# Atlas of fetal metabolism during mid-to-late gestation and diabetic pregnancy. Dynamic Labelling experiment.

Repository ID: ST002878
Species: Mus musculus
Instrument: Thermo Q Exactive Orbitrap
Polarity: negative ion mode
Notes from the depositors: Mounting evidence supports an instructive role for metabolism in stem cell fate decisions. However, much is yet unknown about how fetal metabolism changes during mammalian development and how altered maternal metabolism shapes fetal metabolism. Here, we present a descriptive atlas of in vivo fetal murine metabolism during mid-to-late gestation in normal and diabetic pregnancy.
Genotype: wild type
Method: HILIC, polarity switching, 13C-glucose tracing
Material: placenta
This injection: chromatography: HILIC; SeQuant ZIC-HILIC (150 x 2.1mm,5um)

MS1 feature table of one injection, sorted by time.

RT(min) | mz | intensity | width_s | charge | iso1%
19.31 | 316.8923 | 6.5e4 | 357 | 1 | 11
19.31 | 114.9327 | 3.7e4 | 167 | - | -
19.31 | 118.9255 | 2.0e4 | 124 | - | -
19.31 | 363.8655 | 1.1e4 | 27 | - | -
19.31 | 274.8791 | 1.0e4 | 91 | - | -
19.37 | 350.8596 | 1.1e4 | 100 | - | -
19.37 | 434.8622 | 8.8e3 | 148 | - | -
19.42 | 337.8662 | 2.7e4 | 359 | - | -
19.48 | 598.7580 | 8.3e3 | 27 | - | -
19.53 | 569.9357 | 1.4e4 | 328 | - | -
19.53 | 458.8060 | 1.1e4 | 279 | - | -
19.53 | 139.9741 | 8.1e3 | 13 | - | -
19.59 | 295.9107 | 1.4e4 | 315 | - | -
19.59 | 176.8940 | 1.1e4 | 134 | - | -
19.64 | 297.9164 | 1.0e4 | 282 | - | -
19.64 | 105.0543 | 8.3e3 | 144 | - | -
19.70 | 76.9810 | 8.0e3 | 94 | - | -
19.76 | 415.8438 | 1.9e4 | 311 | - | -
19.76 | 484.8783 | 9.1e3 | 27 | - | -
19.76 | 133.9903 | 8.6e3 | 27 | - | -
19.81 | 436.8255 | 6.1e4 | 348 | - | -
19.81 | 392.8334 | 3.1e4 | 404 | - | -
19.81 | 461.1588 | 9.0e3 | 80 | - | -
19.81 | 311.9130 | 8.5e3 | 30 | - | -
19.81 | 180.0655 | 8.1e3 | 27 | - | -
19.87 | 354.8774 | 1.3e5 | 359 | - | -
19.87 | 377.8407 | 1.6e4 | 315 | - | -
19.87 | 452.7994 | 1.5e4 | 335 | - | -
19.87 | 574.7815 | 1.5e4 | 260 | - | -
19.87 | 279.9058 | 1.1e4 | 276 | - | -
19.92 | 122.0343 | 1.7e4 | 91 | - | -
19.92 | 380.8737 | 1.0e4 | 278 | - | -
19.98 | 338.8632 | 1.8e4 | 300 | - | -
19.98 | 153.0907 | 9.0e3 | 270 | - | -
19.98 | 171.0763 | 8.1e3 | 110 | - | -
20.03 | 380.8611 | 1.2e4 | 266 | - | -
20.03 | 116.0784 | 8.0e3 | 107 | - | -
20.09 | 397.8370 | 1.5e4 | 209 | - | -
20.14 | 396.8336 | 8.5e3 | 23 | - | -
20.14 | 135.0801 | 8.1e3 | 57 | - | -
20.20 | 166.0604 | 1.8e4 | 60 | - | -
20.20 | 277.8998 | 8.7e3 | 153 | - | -
20.20 | 145.9822 | 8.3e3 | 33 | - | -
20.25 | 173.0807 | 9.6e3 | 135 | - | -
20.31 | 377.8587 | 2.3e4 | 383 | - | -
20.31 | 105.9346 | 1.7e4 | 100 | - | -
20.31 | 264.1598 | 9.5e3 | 312 | - | -
20.37 | 336.8669 | 1.6e5 | 362 | - | -
20.37 | 200.9562 | 4.0e4 | 390 | - | -
20.37 | 366.8500 | 1.9e4 | 199 | - | -
20.42 | 276.9003 | 6.7e4 | 380 | - | -
20.42 | 356.8743 | 1.2e4 | 267 | - | -
20.42 | 166.0458 | 8.5e3 | 27 | - | -
20.48 | 294.9226 | 2.0e4 | 284 | - | -
20.48 | 340.9080 | 9.8e3 | 37 | - | -
20.48 | 367.8535 | 8.6e3 | 17 | - | -
20.48 | 480.8323 | 8.6e3 | 124 | - | -
20.53 | 592.7925 | 9.5e3 | 93 | - | -
20.59 | 255.9178 | 4.1e4 | 321 | - | -
20.59 | 454.8365 | 1.6e4 | 393 | - | -
20.70 | 427.8209 | 9.2e3 | 37 | - | -
20.70 | 596.7633 | 8.5e3 | 57 | - | -
20.70 | 133.9904 | 8.0e3 | 60 | - | -
20.76 | 118.0076 | 8.5e4 | 366 | - | -
20.76 | 416.8307 | 1.0e4 | 27 | - | -
20.76 | 446.8182 | 9.5e3 | 53 | - | -
20.76 | 237.8703 | 8.3e3 | 27 | - | -
20.76 | 76.9810 | 8.3e3 | 37 | - | -
20.81 | 147.0287 | 1.2e4 | 397 | - | -
20.87 | 393.8615 | 2.1e4 | 273 | - | -
20.87 | 489.8615 | 8.7e3 | 70 | - | -
20.87 | 568.8361 | 8.7e3 | 30 | - | -
20.87 | 133.0506 | 8.1e3 | 80 | - | -
20.93 | 630.7766 | 2.5e4 | 209 | - | -
20.93 | 166.0603 | 1.5e4 | 33 | - | -
20.93 | 334.8843 | 1.4e4 | 202 | - | -
20.93 | 444.0236 | 9.2e3 | 30 | - | -
20.93 | 396.8333 | 9.1e3 | 27 | - | -
20.98 | 484.8780 | 2.3e4 | 43 | - | -
20.98 | 430.8170 | 1.7e4 | 73 | - | -
20.98 | 94.9823 | 1.3e4 | 66 | - | -
20.98 | 418.8582 | 9.5e3 | 60 | - | -
21.03 | 276.9429 | 1.4e4 | 309 | - | -
21.03 | 465.8112 | 9.7e3 | 47 | - | -
21.03 | 492.8606 | 9.3e3 | 40 | - | -
21.03 | 293.9153 | 8.8e3 | 30 | - | -
21.03 | 330.9283 | 8.4e3 | 67 | - | -
21.09 | 414.8439 | 9.0e4 | 328 | - | -
21.09 | 552.7999 | 2.5e4 | 222 | - | -
21.09 | 208.9335 | 2.4e4 | 70 | - | -
21.09 | 162.9559 | 2.2e4 | 30 | - | -
21.09 | 352.8407 | 2.1e4 | 335 | - | -
21.09 | 411.0884 | 1.1e4 | 53 | - | -
21.09 | 210.9305 | 1.0e4 | 43 | - | -
21.09 | 280.9147 | 8.6e3 | 206 | - | -
21.14 | 312.9027 | 1.2e4 | 246 | - | -
21.14 | 120.9880 | 9.0e3 | 106 | - | -
21.14 | 196.9273 | 8.1e3 | 50 | - | -
21.20 | 488.8618 | 3.7e4 | 219 | - | -
21.20 | 296.8742 | 3.7e4 | 335 | - | -
21.20 | 292.8743 | 1.3e4 | 397 | - | -
21.20 | 286.9112 | 9.5e3 | 33 | - | -
21.20 | 292.9031 | 9.2e3 | 47 | - | -
21.20 | 532.8514 | 8.2e3 | 36 | - | -
21.20 | 180.9881 | 8.1e3 | 40 | - | -
21.25 | 469.9764 | 1.5e4 | 294 | - | -
21.31 | 166.0603 | 1.7e4 | 30 | - | -
21.37 | 492.8337 | 2.9e4 | 246 | - | -
21.37 | 347.8576 | 1.1e4 | 66 | - | -
21.37 | 436.8383 | 8.5e3 | 40 | - | -
21.42 | 134.9842 | 4.8e4 | 356 | - | -
21.42 | 220.9475 | 1.5e4 | 304 | - | -
21.42 | 96.9959 | 1.4e4 | 328 | - | -
21.42 | 182.9301 | 8.9e3 | 53 | - | -
21.47 | 514.8163 | 1.2e4 | 267 | - | -
21.47 | 458.8509 | 1.2e4 | 315 | - | -
21.47 | 181.0607 | 8.7e3 | 40 | - | -
21.47 | 145.9822 | 8.6e3 | 36 | - | -
21.53 | 410.8847 | 2.6e4 | 232 | - | -
21.53 | 400.8664 | 1.5e4 | 53 | - | -
21.53 | 94.9823 | 1.4e4 | 66 | - | -
21.53 | 496.8050 | 1.3e4 | 270 | - | -
21.53 | 123.9007 | 1.0e4 | 120 | - | -
21.53 | 396.8336 | 9.1e3 | 27 | - | -
21.59 | 306.9208 | 8.7e3 | 53 | - | -
21.64 | 166.0604 | 2.0e4 | 47 | - | -
21.64 | 414.8567 | 2.0e4 | 253 | - | -
21.64 | 234.9562 | 1.8e4 | 263 | - | -
21.64 | 354.8896 | 1.3e4 | 243 | - | -
21.64 | 356.8647 | 1.0e4 | 70 | - | -
21.64 | 306.8835 | 8.6e3 | 63 | - | -
21.64 | 274.9368 | 8.4e3 | 30 | - | -
21.70 | 194.9512 | 1.9e5 | 366 | - | -
21.70 | 652.7587 | 1.4e4 | 304 | - | -
21.70 | 388.0286 | 1.4e4 | 239 | - | -
21.70 | 272.9413 | 1.0e4 | 129 | - | -
21.70 | 303.9111 | 8.9e3 | 43 | - | -
21.76 | 195.9507 | 1.1e4 | 301 | - | -
21.76 | 256.9227 | 9.8e3 | 143 | - | -
21.81 | 194.9635 | 4.1e4 | 250 | - | -
21.81 | 332.9079 | 2.5e4 | 213 | - | -
21.81 | 474.8228 | 1.1e4 | 156 | - | -
21.81 | 327.8615 | 9.9e3 | 30 | - | -
21.81 | 250.9180 | 9.0e3 | 280 | - | -
21.86 | 176.9405 | 8.9e4 | 359 | - | -
21.86 | 358.8914 | 1.3e4 | 303 | - | -
21.98 | 272.9290 | 1.6e4 | 270 | - | -
22.03 | 94.9885 | 8.3e3 | 186 | - | -
22.09 | 116.0703 | 1.2e4 | 424 | - | -
22.09 | 631.7763 | 9.0e3 | 39 | - | -
22.14 | 470.8518 | 2.1e4 | 196 | - | -
22.19 | 254.9307 | 4.1e4 | 229 | - | -
22.19 | 392.8747 | 2.7e4 | 209 | - | -
22.19 | 173.9686 | 1.7e4 | 266 | - | -
22.19 | 412.8611 | 1.4e4 | 66 | - | -
22.19 | 133.0128 | 1.2e4 | 380 | - | -
22.25 | 232.9361 | 1.7e5 | 267 | - | -
22.25 | 566.8389 | 4.8e4 | 203 | - | -
22.25 | 256.9150 | 3.0e4 | 349 | - | -
22.25 | 155.9580 | 2.6e4 | 270 | - | -
22.25 | 507.9611 | 1.6e4 | 222 | - | -
22.25 | 94.0076 | 1.0e4 | 172 | - | -
22.25 | 532.8514 | 8.3e3 | 26 | - | -
22.25 | 154.0608 | 8.0e3 | 20 | - | -
22.30 | 214.9256 | 2.8e4 | 263 | - | -
22.30 | 276.9257 | 2.3e4 | 199 | - | -
22.30 | 198.9655 | 2.0e4 | 255 | - | -
22.30 | 233.9356 | 1.8e4 | 226 | - | -
22.30 | 548.8284 | 1.1e4 | 132 | - | -
22.30 | 238.8692 | 9.3e3 | 30 | - | -
22.30 | 264.1598 | 8.5e3 | 69 | - | -
22.36 | 332.8956 | 5.8e4 | 287 | 1 | 17
22.36 | 187.0964 | 2.6e4 | 33 | - | -
22.36 | 314.8969 | 1.5e4 | 182 | - | -
22.36 | 156.9551 | 1.5e4 | 26 | - | -
22.36 | 274.9176 | 1.1e4 | 156 | - | -
22.36 | 292.9032 | 9.3e3 | 66 | - | -
22.41 | 154.9708 | 1.1e5 | 196 | - | -
22.41 | 392.8621 | 1.0e5 | 290 | - | -
22.41 | 310.9136 | 6.1e4 | 236 | - | -
22.41 | 315.8844 | 5.3e4 | 307 | - | -
22.41 | 370.8924 | 4.6e4 | 159 | 1 | 16
22.41 | 526.8465 | 3.2e4 | 66 | 1 | 23
22.41 | 210.9252 | 1.4e4 | 325 | - | -
22.41 | 436.8684 | 1.4e4 | 314 | - | -
22.41 | 394.8583 | 1.4e4 | 293 | - | -
22.41 | 192.9146 | 1.2e4 | 270 | - | -
22.41 | 389.8903 | 9.6e3 | 36 | - | -
22.41 | 215.0551 | 8.6e3 | 40 | - | -
22.47 | 191.0185 | 1.6e5 | 56 | 1 | 10
22.47 | 292.9156 | 7.6e4 | 193 | - | -
22.47 | 232.9484 | 6.0e4 | 189 | - | -
22.47 | 448.8697 | 5.6e4 | 139 | 1 | 22
22.47 | 484.8780 | 5.4e4 | 36 | 1 | 26
22.47 | 352.8821 | 4.0e4 | 149 | - | -
22.47 | 111.0074 | 3.3e4 | 69 | - | -
22.47 | 330.8587 | 3.0e4 | 222 | - | -
22.47 | 136.9476 | 2.1e4 | 297 | - | -
22.47 | 274.8912 | 1.6e4 | 179 | - | -
22.47 | 525.9711 | 1.5e4 | 213 | - | -
22.47 | 567.8384 | 1.3e4 | 199 | - | -
22.47 | 466.8675 | 1.2e4 | 30 | - | -
22.47 | 198.9484 | 1.1e4 | 216 | - | -
22.47 | 441.8503 | 1.0e4 | 43 | - | -
22.47 | 418.8585 | 9.3e3 | 53 | - | -
22.47 | 153.0908 | 8.4e3 | 20 | - | -
22.47 | 196.9274 | 8.0e3 | 36 | - | -
22.52 | 251.9464 | 6.0e4 | 232 | 1 | 19
22.52 | 252.9438 | 4.0e4 | 232 | - | -
22.52 | 354.9022 | 2.6e4 | 219 | - | -
22.52 | 447.9949 | 2.6e4 | 226 | - | -
22.52 | 370.8508 | 2.2e4 | 331 | - | -
22.52 | 662.8269 | 1.5e4 | 139 | - | -
22.52 | 214.9379 | 1.3e4 | 146 | - | -
22.52 | 366.0463 | 1.3e4 | 196 | - | -
22.52 | 492.8604 | 1.1e4 | 73 | - | -
22.52 | 127.0387 | 8.9e3 | 209 | - | -
22.58 | 316.8817 | 3.3e4 | 287 | - | -
22.58 | 162.9561 | 2.9e4 | 36 | - | -
22.58 | 212.9742 | 9.9e3 | 179 | - | -
22.58 | 568.8363 | 9.6e3 | 59 | - | -
22.58 | 172.9814 | 9.4e3 | 132 | - | -
22.58 | 740.8042 | 8.5e3 | 33 | - | -
22.63 | 270.8925 | 3.3e4 | 222 | - | -
22.63 | 430.8587 | 2.6e4 | 146 | - | -
22.63 | 288.0696 | 1.9e4 | 166 | - | -
22.63 | 644.8163 | 1.7e4 | 139 | - | -
22.63 | 411.0884 | 1.6e4 | 39 | - | -
22.63 | 374.8514 | 1.5e4 | 307 | - | -
22.63 | 570.8097 | 1.2e4 | 196 | - | -
22.63 | 311.9131 | 1.0e4 | 159 | - | -
22.63 | 181.0606 | 9.3e3 | 27 | - | -
22.63 | 445.8148 | 9.0e3 | 36 | - | -
22.69 | 114.9502 | 2.7e4 | 226 | - | -
22.69 | 174.9657 | 1.3e4 | 243 | - | -
22.80 | 547.9536 | 2.1e4 | 283 | - | -
22.80 | 432.8543 | 1.5e4 | 287 | - | -
22.80 | 85.0030 | 9.1e3 | 17 | - | -
22.91 | 294.9026 | 6.2e4 | 23 | - | -
22.91 | 125.0342 | 5.5e4 | 126 | - | -
22.91 | 310.8767 | 3.7e4 | 23 | - | -
22.91 | 166.0604 | 3.5e4 | 60 | - | -
22.91 | 113.0342 | 2.9e4 | 149 | - | -
22.91 | 417.9743 | 2.8e4 | 20 | - | -
22.91 | 152.0452 | 2.5e4 | 50 | - | -
22.91 | 138.0295 | 2.1e4 | 59 | - | -
22.91 | 350.8690 | 2.1e4 | 17 | - | -
22.91 | 139.0499 | 1.9e4 | 109 | - | -
22.91 | 140.0451 | 1.8e4 | 89 | - | -
22.91 | 100.0026 | 1.7e4 | 142 | - | -
22.91 | 155.0448 | 1.4e4 | 86 | - | -
22.91 | 141.0292 | 1.4e4 | 90 | - | -
22.91 | 250.0359 | 1.4e4 | 368 | - | -
22.91 | 237.9313 | 1.2e4 | 33 | - | -
22.91 | 154.0608 | 8.9e3 | 40 | - | -
22.91 | 193.0717 | 8.5e3 | 27 | - | -
22.97 | 173.9562 | 1.2e5 | 23 | 1 | 14
22.97 | 312.0103 | 9.2e4 | 27 | - | -
22.97 | 148.0502 | 8.1e4 | 33 | - | -
22.97 | 174.9534 | 7.6e4 | 27 | - | -
22.97 | 122.0345 | 7.3e4 | 33 | - | -
22.97 | 134.9717 | 5.8e4 | 46 | - | -
22.97 | 136.0502 | 5.7e4 | 33 | - | -
22.97 | 134.0346 | 5.6e4 | 50 | - | -
22.97 | 377.9817 | 5.3e4 | 20 | - | -
22.97 | 290.0284 | 5.0e4 | 37 | - | -
22.97 | 334.8950 | 4.6e4 | 20 | - | -
22.97 | 156.9538 | 4.0e4 | 27 | - | -
22.97 | 107.0237 | 3.8e4 | 109 | - | -
22.97 | 110.0346 | 3.7e4 | 50 | - | -
22.97 | 121.0393 | 3.3e4 | 86 | - | -
22.97 | 82.0284 | 3.1e4 | 210 | - | -
22.97 | 92.0240 | 2.8e4 | 93 | - | -
22.97 | 95.0236 | 2.8e4 | 116 | - | -
22.97 | 119.0236 | 2.7e4 | 37 | - | -
22.97 | 108.0187 | 2.6e4 | 53 | - | -
22.97 | 164.0451 | 2.5e4 | 27 | - | -
22.97 | 272.0179 | 2.4e4 | 30 | - | -
22.97 | 171.9590 | 2.3e4 | 23 | - | -
22.97 | 149.0455 | 2.2e4 | 46 | - | -
22.97 | 123.0185 | 2.2e4 | 43 | - | -
22.97 | 97.0393 | 2.2e4 | 86 | - | -
22.97 | 160.0502 | 2.2e4 | 33 | - | -
22.97 | 277.9238 | 2.1e4 | 13 | - | -
22.97 | 146.0345 | 2.1e4 | 30 | - | -
22.97 | 234.9320 | 2.0e4 | 393 | - | -
22.97 | 133.0394 | 1.9e4 | 27 | - | -
22.97 | 400.8666 | 1.9e4 | 13 | - | -
22.97 | 150.0295 | 1.7e4 | 86 | - | -
22.97 | 162.0296 | 1.6e4 | 23 | - | -
22.97 | 94.9823 | 1.6e4 | 56 | - | -
22.97 | 178.0610 | 1.6e4 | 43 | - | -
22.97 | 416.8402 | 1.5e4 | 46 | - | -
22.97 | 151.0499 | 1.4e4 | 152 | - | -
22.97 | 126.0295 | 1.4e4 | 69 | - | -
22.97 | 94.0284 | 1.4e4 | 262 | - | -
22.97 | 176.9280 | 1.3e4 | 73 | - | -
22.97 | 220.8862 | 9.3e3 | 56 | - | -
23.02 | 325.1833 | 2.2e5 | 13 | 1 | 19
23.02 | 291.1991 | 2.1e5 | 17 | - | -
23.02 | 305.2147 | 1.5e5 | 17 | - | -
23.02 | 281.2478 | 1.2e5 | 17 | 1 | 22
23.02 | 207.1379 | 1.2e5 | 13 | - | -
23.02 | 297.1520 | 1.0e5 | 17 | - | -
23.02 | 339.1987 | 8.9e4 | 13 | - | -
23.02 | 253.1437 | 7.9e4 | 13 | - | -
23.02 | 155.9456 | 7.8e4 | 23 | - | -
23.02 | 473.2809 | 6.9e4 | 13 | - | -
23.02 | 194.9387 | 6.5e4 | 33 | - | -
23.02 | 319.2302 | 5.7e4 | 16 | - | -
23.02 | 234.1489 | 5.4e4 | 13 | - | -
23.02 | 105.0444 | 4.9e4 | 90 | - | -
23.02 | 292.8907 | 4.8e4 | 33 | - | -
23.02 | 156.9428 | 4.7e4 | 23 | - | -
23.02 | 269.2479 | 4.7e4 | 17 | - | -
23.02 | 193.1586 | 4.1e4 | 10 | - | -
23.02 | 233.9232 | 4.0e4 | 20 | - | -
23.02 | 281.1499 | 3.8e4 | 17 | - | -
23.02 | 145.0505 | 3.7e4 | 30 | - | -
23.02 | 118.0032 | 3.6e4 | 10 | - | -
23.02 | 163.0610 | 3.5e4 | 53 | - | -
23.02 | 297.2426 | 3.3e4 | 13 | - | -
23.02 | 194.0810 | 3.3e4 | 20 | - | -
23.02 | 207.0110 | 3.0e4 | 13 | - | -
23.02 | 124.0501 | 3.0e4 | 43 | - | -
23.02 | 260.9285 | 2.9e4 | 30 | - | -
23.02 | 175.0613 | 2.9e4 | 27 | - | -
23.02 | 228.2038 | 2.6e4 | 17 | - | -
23.02 | 360.8871 | 2.5e4 | 23 | - | -
23.02 | 162.0659 | 2.5e4 | 26 | - | -
23.02 | 199.0058 | 2.4e4 | 16 | - | -
23.02 | 151.0750 | 2.2e4 | 23 | - | -
23.02 | 133.9903 | 2.1e4 | 26 | - | -
23.02 | 189.0767 | 2.0e4 | 50 | - | -
23.02 | 147.0663 | 1.9e4 | 86 | - | -
23.02 | 135.0549 | 1.9e4 | 43 | - | -
23.02 | 208.9334 | 1.7e4 | 16 | - | -
23.02 | 321.8941 | 1.6e4 | 36 | - | -
23.02 | 321.0104 | 1.6e4 | 20 | - | -
23.02 | 177.0769 | 1.6e4 | 86 | - | -
23.02 | 202.0721 | 1.4e4 | 20 | - | -
23.02 | 116.0240 | 1.3e4 | 56 | - | -
23.02 | 176.0453 | 1.3e4 | 23 | - | -
23.02 | 396.8335 | 1.1e4 | 20 | - | -
23.02 | 498.8303 | 1.1e4 | 20 | - | -
23.02 | 139.0750 | 1.0e4 | 27 | - | -
23.02 | 72.0077 | 1.0e4 | 241 | - | -
23.07 | 170.1173 | 1.7e5 | 26 | 1 | 12
23.07 | 272.8825 | 1.4e5 | 16 | - | -
23.07 | 220.1457 | 1.3e5 | 17 | - | -
23.07 | 226.1801 | 1.0e5 | 16 | 1 | 14
23.07 | 276.1959 | 4.1e4 | 13 | - | -
23.07 | 380.8613 | 3.4e4 | 30 | - | -
23.07 | 420.8536 | 3.0e4 | 23 | - | -
23.07 | 131.0351 | 2.8e4 | 23 | - | -
23.07 | 273.8823 | 2.4e4 | 23 | - | -
23.07 | 140.9849 | 2.3e4 | 23 | - | -
23.07 | 310.9012 | 2.0e4 | 30 | - | -
23.07 | 350.8592 | 2.0e4 | 23 | 3 | 103
23.07 | 166.0452 | 1.6e4 | 33 | - | -
23.07 | 518.8176 | 1.5e4 | 40 | - | -
23.07 | 274.8795 | 1.1e4 | 40 | - | -
23.07 | 141.0655 | 1.0e4 | 113 | - | -
23.07 | 125.0230 | 9.4e3 | 43 | - | -
23.13 | 235.1804 | 9.3e4 | 13 | - | -
23.13 | 484.8779 | 9.3e4 | 23 | 1 | 23
23.13 | 358.8793 | 6.3e4 | 86 | 1 | 25
23.13 | 133.0644 | 6.2e4 | 16 | - | -
23.13 | 331.2664 | 5.5e4 | 67 | - | -
23.13 | 388.8906 | 5.0e4 | 30 | - | -
23.13 | 398.8717 | 2.1e4 | 33 | - | -
23.13 | 354.9199 | 1.5e4 | 249 | - | -
23.13 | 142.1223 | 1.3e4 | 26 | - | -
23.18 | 136.9416 | 3.8e4 | 30 | - | -
23.18 | 411.0883 | 2.9e4 | 43 | - | -
23.18 | 108.0205 | 2.8e4 | 40 | - | -
23.18 | 127.9467 | 2.5e4 | 33 | - | -
23.18 | 562.8550 | 2.4e4 | 20 | - | -
23.18 | 496.8355 | 2.4e4 | 69 | - | -
23.18 | 588.8515 | 2.3e4 | 36 | 1 | 35
23.18 | 96.9587 | 2.2e4 | 428 | - | -
23.18 | 474.8407 | 2.0e4 | 26 | - | -
23.18 | 94.9761 | 1.9e4 | 464 | - | -
23.18 | 125.8987 | 1.8e4 | 30 | - | -
23.18 | 107.9327 | 1.6e4 | 26 | - | -
23.18 | 556.8017 | 1.3e4 | 26 | - | -
23.24 | 163.1115 | 2.1e5 | 13 | - | -
23.24 | 396.8637 | 5.3e4 | 50 | 1 | 25
23.24 | 123.9006 | 4.8e4 | 36 | - | -
23.24 | 510.8742 | 3.8e4 | 43 | 1 | 32
23.24 | 248.9724 | 3.8e4 | 17 | - | -
23.24 | 343.0622 | 3.5e4 | 43 | - | -
23.24 | 105.9345 | 3.3e4 | 36 | - | -
23.24 | 432.8972 | 2.4e4 | 50 | - | -
23.24 | 192.1018 | 2.3e4 | 33 | - | -
23.24 | 141.0015 | 1.7e4 | 73 | - | -
23.24 | 234.9128 | 1.6e4 | 20 | - | -
23.24 | 492.8641 | 1.5e4 | 30 | - | -
23.24 | 174.9456 | 1.4e4 | 26 | - | -
23.24 | 509.8776 | 9.4e3 | 33 | - | -
